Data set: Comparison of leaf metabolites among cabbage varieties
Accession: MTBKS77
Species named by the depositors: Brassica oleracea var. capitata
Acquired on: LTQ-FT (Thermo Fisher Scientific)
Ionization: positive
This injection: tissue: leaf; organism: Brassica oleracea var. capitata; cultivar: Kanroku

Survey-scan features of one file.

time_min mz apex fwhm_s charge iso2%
15.29 236.180 7.9e3 52 - -
15.35 472.216 2.1e4 8 - -
15.35 506.186 1.9e4 11 - -
15.35 143.118 8.3e3 14 - -
15.38 503.186 1.6e4 10 - -
15.38 309.997 1.1e4 18 - -
15.41 469.353 4.5e4 88 - -
15.41 198.185 1.4e4 41 - -
15.45 249.206 1.7e4 33 - -
15.45 346.095 1.4e4 9 - -
15.45 1101.733 6.7e3 15 - -
15.48 195.087 1.0e4 44 - -
15.48 607.264 9.5e3 21 - -
15.48 380.037 8.8e3 15 - -
15.48 540.929 6.1e3 13 - -
15.50 308.000 8.4e3 19 - -
15.50 1118.765 7.0e3 96 1 -
15.50 834.909 6.5e3 27 - -
15.56 158.081 1.2e4 12 - -
15.56 810.954 6.2e3 131 - -
15.59 378.026 5.1e4 574 - -
15.59 199.108 1.2e4 15 - -
15.59 1495.795 1.2e4 49 - -
15.59 158.081 1.1e4 17 - -
15.62 378.039 3.7e4 40 1 -
15.62 382.029 1.6e4 15 - -
15.67 324.207 9.7e3 30 - -
15.70 442.207 3.4e4 8 - -
15.70 811.401 1.9e4 64 - -
15.70 249.206 1.6e4 11 - -
15.70 224.186 1.4e4 30 - -
15.70 516.243 1.2e4 7 - -
15.70 834.407 7.2e3 49 - -
15.73 381.035 2.2e4 48 - -
15.73 357.129 1.3e4 9 - -
15.73 559.340 7.8e3 19 - -
15.75 726.358 8.8e3 17 - -
15.75 195.087 7.2e3 20 - -
15.79 551.351 2.6e4 77 2 -
15.79 223.483 7.4e3 13 - -
15.82 541.281 1.5e4 65 - -
15.84 1147.756 1.8e4 66 - -
15.84 308.000 1.2e4 12 - -
15.92 540.605 7.9e3 28 - -
15.95 256.175 5.2e4 9 - -
15.95 284.206 2.5e4 9 - -
15.95 256.174 1.4e4 10 - -
15.95 308.000 1.1e4 9 - -
15.95 324.206 1.0e4 21 - -
15.95 392.148 8.6e3 21 - -
15.97 1146.753 3.0e4 67 - -
15.97 469.347 6.6e3 58 - -
15.97 609.234 6.2e3 13 - -
16.00 266.232 4.0e4 99 - -
16.00 381.035 2.4e4 15 - -
16.03 199.029 1.1e4 21 - -
16.06 224.012 6.6e3 26 - -
16.11 392.148 1.9e4 10 - -
16.11 249.206 1.2e4 13 - -
16.14 236.184 5.3e4 21 - -
16.14 235.183 3.7e4 8 - -
16.14 532.159 2.2e4 7 - -
16.14 382.029 1.7e4 59 - -
16.14 224.185 1.7e4 37 - -
16.14 294.264 1.0e4 13 - -
16.14 235.185 8.0e3 45 - -
16.20 470.357 2.0e4 101 - -
16.23 381.035 2.2e4 11 - -
16.23 811.902 1.0e4 64 - -
16.23 195.087 8.7e3 36 - -
16.23 657.265 6.1e3 61 - -
16.26 342.176 3.9e4 8 - -
16.26 1121.731 1.2e4 33 - -
16.29 376.042 3.4e4 103 1 -
16.29 298.097 2.6e4 6 - -
16.29 818.395 6.2e3 16 - -
16.33 469.353 3.7e4 19 - -
16.33 819.415 8.4e3 15 - -
16.39 811.376 1.8e4 241 - -
16.39 1119.650 1.0e4 72 - -
16.39 223.485 8.7e3 16 - -
16.44 294.263 1.3e4 13 - -
16.44 198.185 1.1e4 41 - -
16.44 612.290 9.5e3 19 - -
16.44 1119.767 6.8e3 13 - -
16.47 380.022 1.7e4 128 - -
16.47 249.206 1.6e4 9 - -
16.47 324.207 8.6e3 42 - -
16.47 812.417 7.8e3 14 - -
16.50 391.284 1.0e4 101 - -
16.52 988.464 1.3e4 11 - -
16.52 239.212 6.2e3 37 - -
16.57 425.065 1.3e4 8 - -
16.57 355.086 7.2e3 11 - -
16.60 963.376 3.7e4 14 1 -
16.60 987.462 3.2e4 13 2 -
16.60 381.035 2.2e4 9 - -
16.60 733.155 1.4e4 9 - -
16.60 372.125 1.1e4 14 - -
16.60 963.317 8.9e3 13 - -
